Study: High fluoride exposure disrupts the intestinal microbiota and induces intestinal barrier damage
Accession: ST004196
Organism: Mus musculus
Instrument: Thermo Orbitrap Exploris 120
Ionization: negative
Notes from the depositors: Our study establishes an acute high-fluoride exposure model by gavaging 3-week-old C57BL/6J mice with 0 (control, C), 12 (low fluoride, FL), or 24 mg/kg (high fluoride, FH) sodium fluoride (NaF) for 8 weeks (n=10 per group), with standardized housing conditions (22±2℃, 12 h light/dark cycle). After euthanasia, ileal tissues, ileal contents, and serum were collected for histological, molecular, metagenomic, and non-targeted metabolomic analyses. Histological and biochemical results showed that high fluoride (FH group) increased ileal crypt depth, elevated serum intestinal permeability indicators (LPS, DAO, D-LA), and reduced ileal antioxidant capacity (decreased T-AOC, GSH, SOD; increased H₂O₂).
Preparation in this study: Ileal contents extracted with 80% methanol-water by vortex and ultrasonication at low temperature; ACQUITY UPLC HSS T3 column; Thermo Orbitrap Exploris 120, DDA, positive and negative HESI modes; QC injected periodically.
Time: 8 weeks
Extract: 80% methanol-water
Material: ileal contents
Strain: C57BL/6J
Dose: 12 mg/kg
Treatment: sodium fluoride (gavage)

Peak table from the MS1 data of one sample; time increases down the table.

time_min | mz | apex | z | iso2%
6.82 | 513.2879 | 9.5e5 | - | -
6.82 | 214.8588 | 7.9e5 | - | -
6.82 | 877.6796 | 7.8e5 | - | -
6.82 | 433.2356 | 6.1e5 | - | -
6.82 | 710.6290 | 6.0e5 | - | -
6.82 | 653.5122 | 5.1e5 | - | -
6.82 | 181.0713 | 4.2e5 | - | -
6.82 | 475.2462 | 3.9e5 | - | -
6.82 | 192.9284 | 3.9e5 | - | -
6.82 | 487.3256 | 3.6e5 | - | -
6.82 | 666.4037 | 3.5e5 | - | -
6.82 | 309.1736 | 3.5e5 | - | -
6.83 | 588.4656 | 2.6e6 | 1 | -
6.83 | 128.9282 | 2.6e6 | - | -
6.83 | 266.1508 | 2.5e6 | 1 | -
6.83 | 616.4606 | 2.1e6 | 1 | -
6.83 | 728.6394 | 1.7e6 | 1 | -
6.83 | 834.6294 | 1.6e6 | 1 | -
6.83 | 187.0469 | 1.2e6 | - | -
6.83 | 84.9385 | 1.1e6 | - | -
6.83 | 575.4541 | 1.1e6 | - | -
6.83 | 187.9414 | 9.9e5 | - | -
6.83 | 817.5007 | 8.5e5 | 1 | -
6.83 | 440.0734 | 8.4e5 | - | -
6.83 | 487.2875 | 8.2e5 | 1 | -
6.83 | 862.6609 | 7.0e5 | - | -
6.83 | 133.9234 | 7.0e5 | - | -
6.83 | 628.5508 | 5.9e5 | - | -
6.83 | 470.1967 | 5.5e5 | - | -
6.83 | 591.4108 | 5.3e5 | - | -
6.83 | 419.2559 | 5.2e5 | - | -
6.83 | 477.3031 | 5.1e5 | - | -
6.83 | 484.2790 | 5.1e5 | - | -
6.83 | 736.5186 | 4.8e5 | - | -
6.83 | 717.5237 | 4.5e5 | - | -
6.83 | 413.3627 | 4.4e5 | - | -
6.83 | 690.5066 | 4.2e5 | - | -
6.83 | 560.4346 | 3.8e5 | - | -
6.83 | 576.2021 | 3.8e5 | - | -
6.83 | 293.1756 | 3.8e5 | - | -
6.83 | 656.1995 | 3.8e5 | - | -
6.83 | 700.6051 | 3.7e5 | - | -
6.83 | 112.9548 | 3.3e5 | - | -
6.83 | 165.0189 | 2.1e6 | - | -
6.83 | 411.3831 | 2.0e6 | - | -
6.83 | 473.2819 | 1.6e6 | 1 | -
6.83 | 490.3562 | 1.2e6 | - | -
6.83 | 622.5046 | 1.1e6 | 1 | -
6.83 | 714.6239 | 8.4e5 | - | -
6.83 | 588.4306 | 6.1e5 | - | -
6.83 | 417.2124 | 5.9e5 | - | -
6.83 | 399.1335 | 5.4e5 | - | -
6.83 | 395.3155 | 5.0e5 | - | -
6.83 | 505.4252 | 4.0e5 | - | -
6.83 | 779.5247 | 3.6e5 | - | -
6.83 | 804.5922 | 3.3e5 | - | -
6.84 | 876.6759 | 1.3e6 | - | -
6.84 | 442.0705 | 1.0e6 | - | -
6.84 | 866.5039 | 9.0e5 | - | -
6.84 | 738.5062 | 8.6e5 | 1 | -
6.84 | 401.2895 | 7.8e5 | - | -
6.84 | 463.2876 | 6.4e5 | - | -
6.84 | 403.2342 | 6.1e5 | - | -
6.84 | 505.2828 | 5.3e5 | - | -
6.84 | 847.6690 | 5.0e5 | - | -
6.84 | 602.5266 | 3.3e5 | - | -
6.84 | 514.2900 | 3.2e5 | - | -
6.84 | 431.3157 | 2.7e6 | 1 | -
6.84 | 452.3158 | 1.2e6 | 1 | -
6.84 | 539.3035 | 7.4e5 | - | -
6.84 | 386.1922 | 7.3e5 | - | -
6.84 | 714.5069 | 7.2e5 | - | -
6.84 | 453.2836 | 5.7e5 | - | -
6.84 | 584.5180 | 4.8e5 | - | -
6.84 | 715.5733 | 4.3e5 | - | -
6.84 | 297.2428 | 4.3e5 | - | -
6.84 | 407.3097 | 4.2e5 | - | -
6.84 | 549.4516 | 4.0e5 | - | -
6.84 | 592.4648 | 3.8e5 | - | -
6.84 | 437.3243 | 3.7e5 | - | -
6.84 | 444.0675 | 3.4e5 | - | -
6.84 | 902.6904 | 3.2e5 | - | -
6.84 | 617.2074 | 3.2e5 | - | -
6.85 | 529.3146 | 2.8e6 | - | -
6.85 | 475.3421 | 1.8e6 | 1 | -
6.85 | 405.3130 | 1.2e6 | - | -
6.85 | 764.5221 | 9.8e5 | 1 | -
6.85 | 771.5402 | 3.7e5 | - | -
6.85 | 549.3409 | 3.6e5 | - | -
6.85 | 327.0225 | 3.5e5 | - | -
6.85 | 130.9290 | 3.2e5 | - | -
6.85 | 470.2642 | 1.4e6 | 1 | -
6.85 | 590.4918 | 1.2e6 | - | -
6.85 | 113.9260 | 7.1e5 | - | -
6.85 | 493.4617 | 3.6e5 | - | -
6.86 | 604.5070 | 1.8e6 | 1 | 40
6.86 | 724.4572 | 1.6e6 | 1 | -
6.86 | 672.4502 | 8.1e5 | 1 | -
6.86 | 582.3763 | 6.3e5 | 1 | -
6.86 | 650.4990 | 5.6e5 | - | -
